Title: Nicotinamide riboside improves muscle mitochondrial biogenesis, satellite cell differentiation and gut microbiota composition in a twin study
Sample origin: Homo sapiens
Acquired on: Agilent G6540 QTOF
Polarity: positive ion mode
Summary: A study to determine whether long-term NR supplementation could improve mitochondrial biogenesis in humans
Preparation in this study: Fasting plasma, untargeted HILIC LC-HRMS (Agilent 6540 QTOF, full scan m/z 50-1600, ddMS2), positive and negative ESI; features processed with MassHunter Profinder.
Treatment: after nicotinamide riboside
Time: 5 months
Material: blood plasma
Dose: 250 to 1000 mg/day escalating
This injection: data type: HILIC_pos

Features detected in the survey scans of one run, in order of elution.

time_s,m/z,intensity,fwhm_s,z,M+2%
33,168.103,1.8e3,2,-,-
33,257.223,1.8e3,2,-,-
33,599.254,1.6e3,3,-,-
33,1098.535,1.0e3,4,-,-
33,594.322,9.8e2,4,-,-
34,712.343,2.2e3,2,-,-
34,239.080,1.9e3,2,-,-
34,1158.589,1.5e3,3,1,-
34,1056.523,1.5e3,4,-,-
34,170.118,1.3e3,7,-,-
34,956.476,1.1e3,4,-,-
34,1100.547,9.7e2,4,-,-
34,1330.658,9.2e2,2,-,-
34,854.430,8.1e2,7,-,-
34,1142.563,8.0e2,7,1,-
34,955.480,7.6e2,4,-,-
34,122.056,7.1e2,7,-,-
34,890.448,6.8e2,6,-,-
34,346.131,6.3e2,3,-,-
34,642.154,2.2e3,2,-,-
34,146.118,2.0e3,2,-,-
34,319.130,1.4e3,3,-,-
34,172.134,1.3e3,9,-,-
34,842.414,1.2e3,2,-,-
34,986.513,1.2e3,2,-,-
34,356.192,1.2e3,2,-,-
34,1288.655,1.1e3,2,-,-
34,1144.569,1.0e3,4,1,-
34,984.493,9.5e2,7,-,-
34,137.071,8.6e2,6,-,-
34,1274.633,8.2e2,3,-,-
34,672.524,5.3e2,5,-,-
35,644.164,2.1e3,2,-,-
35,643.158,1.5e3,2,-,-
35,199.131,9.7e2,7,-,-
35,281.196,9.6e2,4,-,-
35,180.105,8.7e2,5,-,-
35,737.361,8.6e2,4,-,-
35,914.459,6.4e2,4,-,-
35,468.243,6.3e2,4,-,-
35,770.389,6.2e2,2,-,-
35,478.200,2.3e3,2,-,-
35,532.297,1.6e3,2,-,-
35,1116.576,8.3e2,3,-,-
35,155.117,7.8e2,4,-,-
35,869.439,7.2e2,5,-,-
35,1418.716,6.8e2,2,-,-
36,582.249,2.1e3,2,-,-
36,222.144,1.9e3,2,-,-
36,615.248,1.9e3,2,1,-
36,647.235,1.6e3,5,-,-
36,133.077,1.6e3,4,-,-
36,331.131,1.6e3,2,-,-
36,503.317,1.3e3,2,-,-
36,162.128,1.1e3,10,-,-
36,237.233,9.6e2,9,-,-
36,199.127,8.7e2,6,-,-
36,998.491,7.8e2,5,1,-
36,208.170,7.1e2,5,-,-
36,176.143,5.3e2,4,-,-
36,1021.015,4.7e2,4,-,-
37,379.299,2.1e3,4,-,-
37,431.392,2.0e3,3,-,-
37,312.326,1.3e3,12,-,-
37,285.123,1.2e3,2,-,-
37,581.242,1.0e3,4,-,-
37,172.097,5.7e2,4,-,-
37,631.241,1.8e3,3,-,-
37,128.107,1.6e3,3,-,-
37,129.103,8.9e2,7,-,-
37,110.061,8.8e2,4,-,-
37,841.432,8.4e2,5,-,-
37,243.208,7.5e2,4,-,-
37,391.342,7.2e2,4,-,-
37,168.124,6.4e2,4,-,-
37,688.518,6.4e2,4,-,-
37,529.207,5.6e2,2,-,-
37,422.350,5.1e2,3,-,-
37,708.497,4.9e2,4,-,-
38,537.535,1.3e3,11,-,-
38,182.153,9.2e2,5,-,-
38,195.148,9.0e2,5,-,-
38,143.118,8.4e2,5,-,-
38,358.093,8.2e2,4,-,-
38,648.237,6.0e2,6,-,-
38,679.514,5.5e2,5,-,-
38,1128.546,4.2e2,4,-,-
38,587.277,2.3e3,3,-,-
38,126.091,2.2e3,2,-,-
38,226.215,1.3e3,3,-,-
38,114.055,1.1e3,3,-,-
38,391.284,1.1e3,11,-,-
38,154.086,8.8e2,5,-,-
38,649.250,7.7e2,5,-,-
38,157.134,7.0e2,4,-,-
38,235.135,5.3e2,4,-,-
38,365.346,4.9e2,5,-,-
39,900.680,2.1e3,2,-,-
39,183.112,9.3e2,6,-,-
39,285.299,8.8e2,10,-,-
39,243.133,6.4e2,2,-,-
39,159.157,4.8e2,6,-,-
40,124.050,1.2e3,2,-,-
42,716.556,2.3e3,5,1,-
42,740.557,2.1e3,4,-,-
42,719.573,2.2e3,4,-,-
42,166.063,1.4e3,3,-,-
42,448.343,8.7e2,10,-,-
43,384.311,1.7e3,2,-,-
43,690.541,1.5e3,4,-,-
43,123.055,8.9e2,11,-,-
43,496.340,8.8e2,2,-,-
43,1559.129,1.4e3,5,-,-
43,680.514,8.0e2,6,-,-
43,89.059,7.9e2,4,-,-
43,850.598,7.0e2,4,-,-
44,826.596,2.4e3,6,1,-
44,168.123,2.4e3,2,-,-
44,1482.088,2.4e3,2,1,62
44,801.587,1.4e3,3,-,-
44,143.118,1.3e3,5,-,-
45,213.099,2.3e3,5,-,-
45,172.134,1.7e3,2,-,-
45,163.087,1.6e3,2,-,-
45,727.546,1.3e3,2,-,-
45,206.139,1.2e3,3,-,-
45,354.264,1.0e3,4,-,-
45,182.154,7.9e2,4,-,-
45,164.144,7.7e2,5,-,-
45,846.537,6.8e2,8,-,-
45,599.391,2.2e3,2,-,-
45,139.124,1.7e3,4,-,-
45,300.201,1.1e3,4,-,-
45,170.154,1.1e3,9,-,-
45,702.536,1.0e3,4,-,-
45,818.510,8.8e2,10,-,-
45,333.298,6.5e2,9,-,-
46,820.525,1.5e3,9,1,-
46,700.527,1.3e3,4,-,-
46,816.598,1.0e3,5,-,-
46,283.190,9.3e2,2,-,-
46,1498.083,8.5e2,5,1,-
46,356.192,6.7e2,2,-,-
46,234.221,5.6e2,12,-,-
46,497.428,5.3e2,6,-,-
46,137.071,4.1e2,5,-,-
46,844.526,9.5e2,10,1,-
46,412.306,9.3e2,4,-,-
46,299.140,6.1e2,5,-,-
46,848.552,5.7e2,7,-,-
47,139.051,9.1e2,3,-,-
47,848.565,5.5e2,10,-,-
47,385.307,5.0e2,5,-,-
48,716.526,2.2e3,2,1,-
48,650.440,6.6e2,6,-,-
48,825.567,6.4e2,4,-,-
48,381.341,5.8e2,21,-,-
48,515.413,2.3e3,18,-,-
48,532.440,2.2e3,18,1,-
48,364.249,1.5e3,6,-,-
48,600.468,1.2e3,64,-,-
48,336.317,9.7e2,5,-,-
48,425.367,9.3e2,15,-,-
48,441.793,8.8e2,4,2,-
48,109.076,7.5e2,17,-,-
48,753.552,6.6e2,5,-,-
48,309.299,5.3e2,8,-,-
48,714.506,5.2e2,2,-,-
49,416.354,1.3e3,4,-,-
49,537.537,1.3e3,17,-,-
49,585.477,5.0e2,10,-,-
49,819.515,4.9e2,10,-,-
49,566.571,4.7e2,4,-,-
49,257.176,2.4e3,3,-,-
49,229.199,6.9e2,3,-,-
49,242.224,6.6e2,10,-,-
49,175.096,5.0e2,7,-,-
49,672.526,4.8e2,3,-,-
50,86.060,1.8e3,2,-,-
50,288.290,1.7e3,12,-,-
50,741.530,1.2e3,3,-,-
50,114.055,9.9e2,34,-,-
50,257.221,9.7e2,13,-,-
50,634.258,8.2e2,6,-,-
50,128.070,7.9e2,4,-,-
50,199.129,7.7e2,4,-,-
50,237.232,6.7e2,38,-,-
50,716.350,6.6e2,5,-,-
50,454.376,5.8e2,6,-,-
50,351.329,5.8e2,9,-,-
50,245.192,4.0e2,4,-,-
51,682.365,1.5e3,6,1,-
51,470.384,7.8e2,5,-,-
51,148.112,7.6e2,13,-,-
51,319.129,5.4e2,4,-,-
51,208.170,5.4e2,5,-,-
51,255.207,4.5e2,4,-,-
51,664.457,1.4e3,19,-,-
51,384.275,1.2e3,5,-,-
51,822.540,8.3e2,4,-,-
